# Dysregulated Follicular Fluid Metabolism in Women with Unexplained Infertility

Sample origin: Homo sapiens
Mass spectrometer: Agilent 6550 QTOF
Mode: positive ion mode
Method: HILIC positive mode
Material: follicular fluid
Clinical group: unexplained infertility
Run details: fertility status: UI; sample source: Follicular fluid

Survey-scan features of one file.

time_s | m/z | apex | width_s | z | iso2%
610 | 503.1866 | 2.9e3 | 49 | - | -
610 | 152.1162 | 2.3e3 | 143 | - | -
610 | 245.0930 | 2.2e3 | 110 | - | -
610 | 232.0743 | 2.0e3 | 113 | - | -
610 | 294.1502 | 1.9e3 | 33 | - | -
613 | 471.0887 | 8.9e3 | 292 | 1 | -
613 | 463.1010 | 8.4e3 | 64 | - | -
613 | 281.0294 | 6.4e3 | 67 | - | -
613 | 674.1743 | 6.0e3 | 140 | - | -
613 | 462.1041 | 4.3e3 | 65 | - | -
613 | 600.3529 | 3.1e3 | 45 | - | -
613 | 301.1198 | 2.9e3 | 250 | - | -
613 | 264.0857 | 2.3e3 | 80 | - | -
613 | 258.2766 | 2.3e3 | 73 | - | -
613 | 470.0929 | 2.2e3 | 62 | - | -
613 | 379.2330 | 1.9e3 | 187 | - | -
613 | 358.1407 | 1.9e3 | 56 | - | -
616 | 469.1308 | 8.7e3 | 267 | 1 | -
616 | 381.0791 | 4.2e3 | 141 | - | -
616 | 683.1568 | 2.9e3 | 42 | - | -
616 | 265.0013 | 2.6e3 | 34 | - | -
616 | 202.1157 | 2.1e3 | 94 | - | -
616 | 102.0537 | 2.1e3 | 73 | - | -
616 | 481.2726 | 1.8e3 | 38 | - | -
621 | 339.1969 | 3.7e3 | 122 | - | -
621 | 468.1334 | 2.7e3 | 170 | - | -
621 | 132.1006 | 2.4e3 | 259 | - | -
621 | 497.2438 | 2.2e3 | 203 | - | -
621 | 550.3339 | 2.1e3 | 88 | - | -
625 | 318.1370 | 3.3e3 | 29 | - | -
625 | 323.1250 | 2.5e3 | 64 | - | -
625 | 316.2012 | 2.2e3 | 35 | - | -
625 | 218.2095 | 2.1e3 | 107 | - | -
628 | 347.1378 | 4.6e3 | 207 | - | -
628 | 225.1322 | 3.0e3 | 553 | - | -
628 | 268.1709 | 2.8e3 | 76 | - | -
628 | 291.0970 | 2.5e3 | 39 | - | -
628 | 282.1896 | 2.3e3 | 54 | - | -
628 | 270.1900 | 2.2e3 | 203 | - | -
628 | 434.2092 | 2.0e3 | 29 | - | -
632 | 495.1460 | 4.0e3 | 274 | - | -
632 | 253.1459 | 3.9e3 | 96 | - | -
632 | 289.0881 | 2.3e3 | 129 | - | -
632 | 146.0798 | 2.0e3 | 19 | - | -
637 | 549.2899 | 2.0e3 | 35 | - | -
637 | 518.2732 | 1.8e3 | 60 | - | -
640 | 339.0322 | 3.7e3 | 375 | - | -
640 | 339.1613 | 2.9e3 | 118 | - | -
640 | 337.2122 | 2.0e3 | 62 | - | -
640 | 486.2874 | 2.0e3 | 89 | - | -
640 | 526.3014 | 1.8e3 | 23 | - | -
644 | 259.0909 | 8.7e3 | 15 | - | -
644 | 127.0490 | 5.4e3 | 15 | - | -
644 | 260.0942 | 3.0e3 | 487 | - | -
644 | 482.1252 | 2.2e3 | 96 | - | -
644 | 552.3460 | 2.1e3 | 129 | - | -
644 | 240.1795 | 1.8e3 | 28 | - | -
648 | 256.1743 | 2.6e3 | 349 | - | -
648 | 239.1470 | 2.4e3 | 357 | - | -
648 | 378.1645 | 2.0e3 | 68 | - | -
648 | 229.1631 | 1.7e3 | 26 | - | -
652 | 585.2653 | 5.1e3 | 47 | - | -
652 | 114.0900 | 3.7e3 | 72 | - | -
652 | 132.9711 | 3.2e3 | 310 | - | -
652 | 481.3088 | 1.9e3 | 42 | - | -
656 | 255.1006 | 2.6e3 | 15 | - | -
656 | 433.2382 | 2.5e3 | 345 | - | -
656 | 651.3784 | 1.8e3 | 114 | - | -
656 | 111.0893 | 1.8e3 | 50 | - | -
656 | 521.3084 | 1.8e3 | 51 | - | -
660 | 290.1575 | 5.4e3 | 26 | - | -
660 | 347.1214 | 3.5e3 | 69 | - | -
660 | 548.3155 | 2.3e3 | 123 | - | -
660 | 625.3622 | 1.8e3 | 89 | - | -
663 | 170.1270 | 2.3e3 | 238 | - | -
663 | 261.1251 | 2.3e3 | 140 | - | -
663 | 538.3303 | 2.1e3 | 110 | - | -
663 | 562.3300 | 1.9e3 | 126 | - | -
663 | 419.0835 | 1.7e3 | 73 | - | -
667 | 331.1368 | 1.8e3 | 43 | - | -
671 | 341.1896 | 1.9e3 | 91 | - | -
675 | 440.2193 | 3.2e3 | 30 | - | -
675 | 267.1337 | 3.0e3 | 87 | - | -
675 | 318.1032 | 1.9e3 | 58 | - | -
679 | 267.1123 | 2.4e3 | 87 | - | -
679 | 449.2508 | 2.3e3 | 177 | - | -
679 | 549.2661 | 2.0e3 | 42 | - | -
679 | 550.3238 | 1.7e3 | 23 | - | -
683 | 495.2899 | 4.9e3 | 42 | - | -
683 | 146.0874 | 3.4e3 | 39 | - | -
683 | 371.2134 | 1.8e3 | 42 | - | -
683 | 238.1242 | 1.8e3 | 66 | - | -
683 | 367.2334 | 1.6e3 | 61 | - | -
686 | 370.9830 | 2.6e3 | 250 | - | -
695 | 409.2434 | 4.0e3 | 118 | - | -
695 | 306.1125 | 2.0e3 | 111 | - | -
698 | 277.1080 | 4.6e3 | 288 | - | -
698 | 496.2726 | 2.8e3 | 27 | - | -
698 | 526.3223 | 2.3e3 | 38 | - | -
698 | 294.1497 | 2.0e3 | 201 | - | -
